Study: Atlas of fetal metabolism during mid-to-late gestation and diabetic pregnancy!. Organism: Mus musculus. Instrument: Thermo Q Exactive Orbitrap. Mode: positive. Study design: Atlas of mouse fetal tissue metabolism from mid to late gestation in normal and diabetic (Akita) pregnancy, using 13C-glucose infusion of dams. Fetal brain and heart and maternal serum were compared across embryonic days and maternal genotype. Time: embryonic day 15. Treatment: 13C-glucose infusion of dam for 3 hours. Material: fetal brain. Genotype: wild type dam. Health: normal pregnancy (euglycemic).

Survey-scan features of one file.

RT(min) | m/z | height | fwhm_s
1.71 | 302.2446 | 1.4e5 | 30
1.71 | 430.2018 | 1.3e5 | 23
1.71 | 540.5533 | 1.3e5 | 18
1.71 | 254.2473 | 1.2e5 | 24
1.71 | 71.0851 | 1.1e5 | 29
1.76 | 310.2364 | 2.0e5 | 18
1.76 | 502.2925 | 1.7e5 | 18
1.76 | 107.0703 | 1.6e5 | 24
1.76 | 309.2256 | 1.3e5 | 18
1.76 | 256.1534 | 1.3e5 | 21
1.76 | 480.3435 | 1.2e5 | 18
1.76 | 224.1850 | 1.1e5 | 12
1.81 | 520.3379 | 2.1e5 | 21
1.81 | 276.2317 | 2.0e5 | 21
1.81 | 544.3382 | 2.0e5 | 24
1.81 | 424.3409 | 1.9e5 | 21
1.81 | 109.1012 | 1.9e5 | 18
1.81 | 300.2888 | 1.7e5 | 27
1.81 | 272.2575 | 1.6e5 | 21
1.81 | 273.2892 | 1.5e5 | 39
1.81 | 290.1949 | 7.5e4 | 15
1.85 | 416.3357 | 2.0e5 | 18
1.85 | 370.2938 | 1.8e5 | 15
1.85 | 155.1062 | 1.8e5 | 33
1.85 | 266.2048 | 1.5e5 | 12
1.85 | 183.1012 | 1.3e5 | 21
1.85 | 243.1584 | 1.2e5 | 21
1.85 | 141.0906 | 8.4e4 | 22
1.90 | 244.2264 | 1.8e5 | 12
1.90 | 188.1640 | 1.8e5 | 15
1.90 | 210.1693 | 1.5e5 | 18
1.90 | 230.1543 | 1.3e5 | 12
1.90 | 274.2733 | 9.9e4 | 22
1.90 | 182.1536 | 9.9e4 | 18
1.90 | 180.1014 | 9.2e4 | 18
1.90 | 173.1168 | 7.2e4 | 22
1.90 | 228.1587 | 6.5e4 | 18
1.95 | 221.1692 | 1.6e5 | 12
1.95 | 231.1697 | 1.5e5 | 13
1.95 | 111.1168 | 1.4e5 | 9
1.95 | 292.2109 | 1.3e5 | 19
1.95 | 246.2419 | 1.2e5 | 13
1.95 | 176.1276 | 1.1e5 | 13
1.95 | 219.1123 | 8.9e4 | 13
1.95 | 117.0909 | 8.8e4 | 13
2.01 | 282.3341 | 2.1e5 | 16
2.01 | 139.1114 | 2.1e5 | 18
2.01 | 142.1223 | 2.1e5 | 42
2.01 | 200.1448 | 2.1e5 | 13
2.01 | 220.1537 | 1.7e5 | 9
2.01 | 186.1120 | 1.6e5 | 13
2.01 | 171.1012 | 1.6e5 | 30
2.01 | 125.0959 | 1.5e5 | 15
2.01 | 198.1484 | 1.3e5 | 21
2.01 | 158.1171 | 1.3e5 | 31
2.01 | 218.1382 | 1.3e5 | 24
2.01 | 169.0855 | 1.1e5 | 28
2.06 | 153.0906 | 1.6e5 | 48
2.06 | 175.0896 | 1.1e5 | 331
2.06 | 377.3446 | 7.0e4 | 34
2.11 | 194.1171 | 1.4e5 | 246
2.11 | 381.2965 | 1.1e5 | 40
2.11 | 146.1172 | 1.1e5 | 22
2.11 | 152.0469 | 1.1e5 | 127
2.11 | 164.0665 | 4.8e4 | 143
2.11 | 353.2653 | 3.8e4 | 25
2.17 | 168.1226 | 1.1e5 | 25
2.17 | 130.0861 | 1.0e5 | 38
2.17 | 304.2107 | 9.6e4 | 51
2.17 | 262.1917 | 6.7e4 | 25
2.17 | 280.3115 | 5.0e4 | 22
2.17 | 197.0932 | 4.5e4 | 25
2.22 | 212.1269 | 1.1e5 | 32
2.22 | 125.0708 | 1.1e5 | 34
2.22 | 100.0759 | 8.4e4 | 28
2.22 | 282.2319 | 7.5e4 | 25
2.22 | 224.1851 | 3.5e4 | 35
2.22 | 212.0730 | 2.7e4 | 67
2.27 | 174.0216 | 1.8e5 | 41
2.27 | 151.0962 | 1.5e5 | 28
2.27 | 208.1540 | 1.2e5 | 41
2.27 | 173.1281 | 1.1e5 | 25
2.27 | 212.1751 | 9.0e4 | 51
2.27 | 212.1050 | 8.5e4 | 25
2.27 | 134.0809 | 5.2e4 | 22
2.27 | 190.0494 | 4.4e4 | 102
2.32 | 234.1330 | 1.1e5 | 88
2.32 | 579.3669 | 4.9e4 | 16
2.32 | 301.1058 | 4.0e4 | 22
2.32 | 206.0843 | 3.1e4 | 35
2.32 | 246.1330 | 2.8e4 | 137
2.37 | 509.1832 | 9.9e4 | 38
2.37 | 160.0964 | 9.2e4 | 137
2.37 | 282.2217 | 7.5e4 | 16
2.37 | 86.0604 | 7.4e4 | 64
2.37 | 380.0857 | 7.1e4 | 54
2.37 | 120.0556 | 4.0e4 | 16
2.37 | 132.1017 | 2.9e4 | 42
2.37 | 205.0638 | 2.2e4 | 42
2.43 | 212.0118 | 1.2e5 | 41
2.43 | 212.0603 | 1.2e5 | 35
2.43 | 207.1237 | 3.5e4 | 143
2.43 | 297.9589 | 1.9e4 | 19
2.43 | 332.1845 | 1.9e4 | 131
2.48 | 247.1727 | 5.2e4 | 48
2.48 | 476.1658 | 3.1e4 | 29
2.48 | 214.2522 | 2.3e4 | 26
2.48 | 231.1428 | 1.8e4 | 121
2.53 | 123.0706 | 9.2e4 | 23
2.53 | 150.0580 | 6.4e4 | 36
2.53 | 102.0552 | 5.2e4 | 32
2.53 | 161.0917 | 4.6e4 | 32
2.53 | 445.1635 | 4.4e4 | 74
2.53 | 210.0791 | 4.1e4 | 42
2.53 | 404.3261 | 3.5e4 | 13
2.53 | 223.1169 | 3.3e4 | 35
2.53 | 464.1431 | 1.8e4 | 23
2.59 | 124.0523 | 5.4e4 | 23
2.59 | 127.0501 | 5.4e4 | 36
2.59 | 286.0229 | 3.5e4 | 45
2.59 | 265.0787 | 2.2e4 | 29
2.59 | 136.0390 | 1.5e4 | 16
2.59 | 200.1277 | 1.2e4 | 19
2.64 | 123.0186 | 8.4e4 | 26
2.64 | 212.1049 | 6.5e4 | 51
2.64 | 123.0685 | 2.9e4 | 16
2.64 | 128.9533 | 2.3e4 | 71
2.64 | 148.0601 | 1.5e4 | 32
2.69 | 212.0627 | 9.8e4 | 32
2.69 | 123.0403 | 8.9e4 | 16
2.69 | 154.0494 | 5.1e4 | 29
2.69 | 170.0920 | 4.1e4 | 39
2.69 | 123.0506 | 3.8e4 | 26
2.69 | 203.1831 | 2.7e4 | 55
2.69 | 146.0719 | 1.5e4 | 16
2.69 | 205.1261 | 1.5e4 | 26
2.74 | 244.9967 | 5.1e4 | 42
2.74 | 147.0761 | 3.9e4 | 29
2.74 | 206.0478 | 3.4e4 | 61
2.74 | 244.1536 | 3.0e4 | 64
2.74 | 256.0582 | 2.9e4 | 74
2.74 | 212.1140 | 2.6e4 | 48
2.74 | 461.1795 | 1.9e4 | 20
2.74 | 279.1331 | 1.8e4 | 67
2.74 | 261.0643 | 1.7e4 | 32
2.74 | 277.1175 | 1.4e4 | 13
2.74 | 434.3333 | 1.3e4 | 71
2.74 | 139.0750 | 1.2e4 | 20
2.80 | 250.0502 | 1.7e5 | 89
2.80 | 209.0684 | 4.5e4 | 74
2.80 | 204.0322 | 3.4e4 | 36
2.80 | 115.0503 | 2.4e4 | 23
2.80 | 274.1753 | 2.2e4 | 58
2.80 | 244.2626 | 1.9e4 | 74
2.80 | 212.0326 | 1.5e4 | 61
2.80 | 219.0793 | 1.4e4 | 26
2.80 | 243.1366 | 1.4e4 | 86
2.86 | 188.0914 | 2.8e4 | 128
2.86 | 304.2988 | 2.7e4 | 48
2.86 | 170.0808 | 2.7e4 | 58
2.86 | 99.0555 | 1.2e4 | 77
2.91 | 219.1333 | 7.7e4 | 48
2.91 | 189.1230 | 5.5e4 | 67
2.91 | 164.0371 | 2.1e4 | 39
2.91 | 269.1488 | 1.7e4 | 42
2.91 | 151.0862 | 1.5e4 | 80
2.91 | 282.1542 | 1.4e4 | 26
2.91 | 234.0657 | 1.4e4 | 45
2.91 | 269.1600 | 1.4e4 | 26
2.96 | 169.0604 | 6.6e4 | 45
2.96 | 154.0606 | 3.5e4 | 39
2.96 | 260.1598 | 2.0e4 | 52
2.96 | 370.2327 | 1.0e4 | 42
3.02 | 286.1024 | 9.4e4 | 39
3.02 | 150.0546 | 4.7e4 | 29
3.02 | 142.0860 | 4.2e4 | 150
3.02 | 219.0180 | 3.5e4 | 39
3.02 | 180.0441 | 1.7e4 | 76
3.02 | 273.0447 | 1.4e4 | 19
3.07 | 217.1179 | 6.2e4 | 64
3.07 | 168.1015 | 5.1e4 | 42
3.07 | 148.1328 | 4.3e4 | 42
3.07 | 240.1014 | 3.6e4 | 42
3.07 | 232.0607 | 2.7e4 | 48
3.07 | 229.0814 | 2.6e4 | 29
3.07 | 462.1500 | 2.5e4 | 26
3.07 | 254.1012 | 2.1e4 | 42
3.07 | 223.1073 | 1.9e4 | 32
3.07 | 160.0601 | 1.4e4 | 29
3.07 | 143.1540 | 1.3e4 | 29
3.07 | 234.1217 | 1.2e4 | 22
3.07 | 109.0319 | 1.2e4 | 22
3.07 | 140.0339 | 1.2e4 | 19
3.07 | 113.0710 | 1.1e4 | 32
3.07 | 211.1436 | 1.0e4 | 25
3.07 | 273.1437 | 9.3e3 | 19
3.12 | 206.0806 | 1.1e5 | 35
3.12 | 312.1291 | 9.8e4 | 45
3.12 | 178.0528 | 6.5e4 | 57
3.12 | 309.3252 | 6.5e4 | 55
3.12 | 165.0858 | 5.0e4 | 51
3.12 | 261.0278 | 4.7e4 | 51
3.12 | 224.0910 | 2.9e4 | 51
3.12 | 232.1659 | 2.1e4 | 22
3.12 | 85.0280 | 1.6e4 | 39
3.12 | 227.1018 | 1.5e4 | 73
3.12 | 118.1224 | 1.4e4 | 29
3.12 | 386.1657 | 1.3e4 | 16
3.12 | 279.1007 | 1.1e4 | 45
3.12 | 117.1022 | 9.3e3 | 26
3.18 | 283.1028 | 1.9e5 | 42
3.18 | 151.0611 | 1.3e5 | 42
3.18 | 220.0845 | 1.0e5 | 22
3.18 | 377.1442 | 3.8e4 | 45
3.18 | 232.1168 | 3.2e4 | 42
3.18 | 220.1350 | 3.0e4 | 51
3.18 | 305.0846 | 1.9e4 | 35
3.18 | 438.3773 | 1.1e4 | 58
3.18 | 200.1834 | 9.2e3 | 29
3.23 | 276.1796 | 1.2e5 | 79
3.23 | 220.1283 | 7.2e4 | 19
3.23 | 220.0997 | 2.2e4 | 41
3.23 | 232.1926 | 2.2e4 | 51
3.23 | 220.1385 | 1.9e4 | 19
3.23 | 74.0969 | 1.7e4 | 115
3.23 | 290.2679 | 1.7e4 | 83
3.23 | 274.1641 | 1.5e4 | 54
3.28 | 258.0730 | 1.3e5 | 42
3.28 | 220.0311 | 1.3e5 | 45
3.28 | 453.1862 | 7.7e4 | 45
3.28 | 261.1201 | 4.8e4 | 169
3.28 | 217.0818 | 3.1e4 | 57
3.28 | 194.1382 | 2.6e4 | 206
3.28 | 206.0663 | 1.9e4 | 128
3.28 | 396.9150 | 1.5e4 | 42
3.28 | 416.0267 | 1.4e4 | 96
3.28 | 237.1704 | 1.4e4 | 42
3.28 | 185.0998 | 1.1e4 | 22
3.28 | 234.1993 | 9.9e3 | 19
3.34 | 222.1212 | 1.3e5 | 54
3.34 | 461.2089 | 9.1e4 | 38
3.34 | 113.0346 | 5.6e4 | 45
3.34 | 150.1122 | 5.4e4 | 48
3.34 | 236.0722 | 4.1e4 | 178
3.34 | 264.0810 | 2.7e4 | 38
3.34 | 74.0605 | 2.1e4 | 226
3.34 | 156.9981 | 2.0e4 | 22
3.34 | 164.0914 | 2.0e4 | 45
3.34 | 323.0944 | 2.0e4 | 48
3.34 | 256.1173 | 1.5e4 | 45
3.34 | 191.1023 | 1.4e4 | 26
3.34 | 310.3288 | 1.3e4 | 48
3.34 | 262.1430 | 1.3e4 | 58
3.34 | 480.2303 | 1.3e4 | 22
3.34 | 232.1126 | 1.2e4 | 22
3.34 | 480.1936 | 1.2e4 | 22
3.34 | 225.1225 | 1.2e4 | 38
3.34 | 400.8863 | 1.0e4 | 26
3.39 | 220.1062 | 1.2e5 | 48
3.39 | 220.2054 | 1.1e5 | 61
3.39 | 220.0276 | 5.9e4 | 38
3.39 | 220.1615 | 2.9e4 | 48
3.39 | 245.1176 | 2.9e4 | 41
3.39 | 220.0958 | 2.7e4 | 54
3.39 | 271.1131 | 1.7e4 | 26
3.39 | 305.1233 | 1.6e4 | 48
3.39 | 405.1986 | 1.4e4 | 64
3.39 | 242.0864 | 1.1e4 | 29
3.44 | 246.1136 | 1.0e5 | 54
3.44 | 220.1281 | 8.1e4 | 22
3.44 | 220.1029 | 4.4e4 | 45
3.44 | 98.0233 | 2.4e4 | 48
3.44 | 173.0804 | 2.2e4 | 115
3.44 | 269.1000 | 1.4e4 | 38
3.44 | 277.0941 | 1.1e4 | 64
3.50 | 220.1085 | 1.2e5 | 48
3.50 | 324.0905 | 8.3e4 | 48
3.50 | 281.2941 | 6.1e4 | 58
3.50 | 479.1905 | 4.2e4 | 45
3.50 | 390.2221 | 3.2e4 | 48
3.50 | 346.0722 | 2.5e4 | 42
3.50 | 434.0373 | 2.1e4 | 80
3.50 | 267.0970 | 1.7e4 | 38
3.50 | 251.0770 | 1.7e4 | 16
3.50 | 427.1536 | 1.6e4 | 45
3.50 | 267.0767 | 1.1e4 | 19
3.55 | 220.0805 | 1.3e5 | 35
3.55 | 184.0963 | 9.0e4 | 61
3.55 | 220.1558 | 6.4e4 | 38
3.55 | 182.0557 | 6.3e4 | 41
3.55 | 220.1316 | 3.3e4 | 61
3.55 | 314.0906 | 1.8e4 | 29
3.55 | 391.9595 | 1.6e4 | 51
3.55 | 265.1750 | 1.6e4 | 38
3.55 | 159.0761 | 1.3e4 | 89
3.60 | 146.0808 | 2.0e5 | 48
3.60 | 114.0549 | 1.8e5 | 13
3.60 | 245.1488 | 1.4e5 | 67
3.60 | 245.0946 | 8.2e4 | 54
3.60 | 90.0553 | 7.8e4 | 48
3.60 | 220.1499 | 6.7e4 | 32
3.60 | 212.1038 | 6.2e4 | 139
3.60 | 134.0719 | 5.4e4 | 23
3.60 | 276.1949 | 4.0e4 | 140
3.60 | 135.0753 | 3.8e4 | 38
3.60 | 214.0682 | 2.7e4 | 35
3.60 | 234.9816 | 2.2e4 | 35
3.60 | 277.1829 | 2.1e4 | 70
3.60 | 169.0855 | 2.1e4 | 51
3.60 | 346.1597 | 1.7e4 | 51
3.60 | 257.1680 | 1.6e4 | 105
3.60 | 104.0591 | 1.5e4 | 102
3.60 | 175.1074 | 1.5e4 | 70
3.60 | 171.0995 | 1.2e4 | 25
3.60 | 237.1228 | 1.1e4 | 19
3.60 | 311.1259 | 1.0e4 | 13
3.60 | 206.1391 | 1.0e4 | 29
3.66 | 192.0861 | 1.7e5 | 35
3.66 | 171.0759 | 1.1e5 | 45
3.66 | 242.1121 | 7.0e4 | 38
3.66 | 190.0140 | 5.4e4 | 29
3.66 | 139.0498 | 5.0e4 | 73
3.66 | 218.1019 | 4.8e4 | 51
3.66 | 154.9898 | 4.6e4 | 73
3.66 | 126.0660 | 3.1e4 | 41
3.66 | 257.1121 | 2.3e4 | 45
3.66 | 271.0913 | 2.1e4 | 29
3.66 | 196.0163 | 1.6e4 | 57
3.66 | 148.0875 | 1.6e4 | 32
3.66 | 173.0917 | 1.6e4 | 96
3.66 | 180.0870 | 1.5e4 | 57
3.66 | 113.9637 | 1.4e4 | 64
3.66 | 325.1426 | 1.2e4 | 70
3.66 | 270.1802 | 1.2e4 | 57
3.66 | 198.1232 | 1.0e4 | 38
3.71 | 185.0588 | 5.3e4 | 29
3.71 | 195.0962 | 4.7e4 | 41
3.71 | 186.0756 | 4.4e4 | 57
3.71 | 126.0218 | 3.5e4 | 22
3.71 | 200.0914 | 3.5e4 | 47
3.71 | 137.0586 | 3.3e4 | 29
3.71 | 221.1481 | 3.1e4 | 50
3.71 | 182.0476 | 2.5e4 | 41
3.71 | 213.0517 | 2.1e4 | 29
3.71 | 355.1710 | 1.9e4 | 19
3.71 | 469.1946 | 1.3e4 | 16
3.71 | 274.2731 | 9.0e3 | 29
3.76 | 215.1385 | 9.5e4 | 19
3.76 | 111.0554 | 5.9e4 | 105
3.76 | 211.9958 | 4.5e4 | 25
3.76 | 258.1692 | 4.4e4 | 19
3.76 | 139.0420 | 2.5e4 | 35
3.76 | 401.1009 | 2.5e4 | 41
3.76 | 212.0753 | 2.4e4 | 90
3.76 | 423.0824 | 2.2e4 | 38
3.76 | 136.0441 | 1.9e4 | 28
3.76 | 347.1485 | 1.4e4 | 22
3.81 | 144.0652 | 1.3e5 | 54
3.81 | 212.1743 | 9.5e4 | 22
3.81 | 333.1758 | 7.6e4 | 19
3.81 | 114.0981 | 6.2e4 | 22
3.81 | 146.1172 | 5.3e4 | 35
3.81 | 210.1333 | 4.7e4 | 35
3.81 | 228.2679 | 4.1e4 | 47
3.81 | 147.0842 | 2.5e4 | 35
3.81 | 156.0650 | 1.8e4 | 57
3.81 | 208.0634 | 1.6e4 | 38
3.81 | 236.1122 | 1.5e4 | 86
3.81 | 124.0392 | 1.5e4 | 38
3.81 | 225.1340 | 1.4e4 | 80
3.81 | 136.1041 | 1.4e4 | 19
3.81 | 415.2100 | 1.2e4 | 73
3.81 | 118.1001 | 8.7e3 | 35
3.87 | 220.1444 | 1.4e5 | 44
3.87 | 325.1527 | 9.3e4 | 25
3.87 | 212.0102 | 8.1e4 | 31
3.87 | 120.0655 | 7.6e4 | 29
3.87 | 115.0632 | 6.1e4 | 31
3.87 | 152.0373 | 5.5e4 | 38
3.87 | 149.0804 | 4.0e4 | 31
3.87 | 136.0480 | 3.9e4 | 31
3.87 | 227.1243 | 3.8e4 | 19
3.87 | 103.0539 | 3.6e4 | 16
3.87 | 189.1131 | 3.1e4 | 169
3.87 | 128.0705 | 3.0e4 | 79
3.87 | 115.0866 | 2.9e4 | 13
3.87 | 252.0892 | 1.8e4 | 38
3.87 | 384.2198 | 1.3e4 | 64
3.92 | 385.1955 | 1.5e5 | 22
3.92 | 166.1114 | 1.3e5 | 22
3.92 | 413.1224 | 8.2e4 | 47
3.92 | 114.0336 | 7.4e4 | 22
3.92 | 210.0498 | 6.4e4 | 31
3.92 | 167.0753 | 5.1e4 | 31
3.92 | 212.0734 | 4.1e4 | 54
3.92 | 114.0620 | 3.4e4 | 31
3.92 | 180.0323 | 2.9e4 | 28
3.92 | 235.1169 | 2.8e4 | 128
3.92 | 203.1022 | 2.3e4 | 99
3.92 | 253.0925 | 2.1e4 | 57
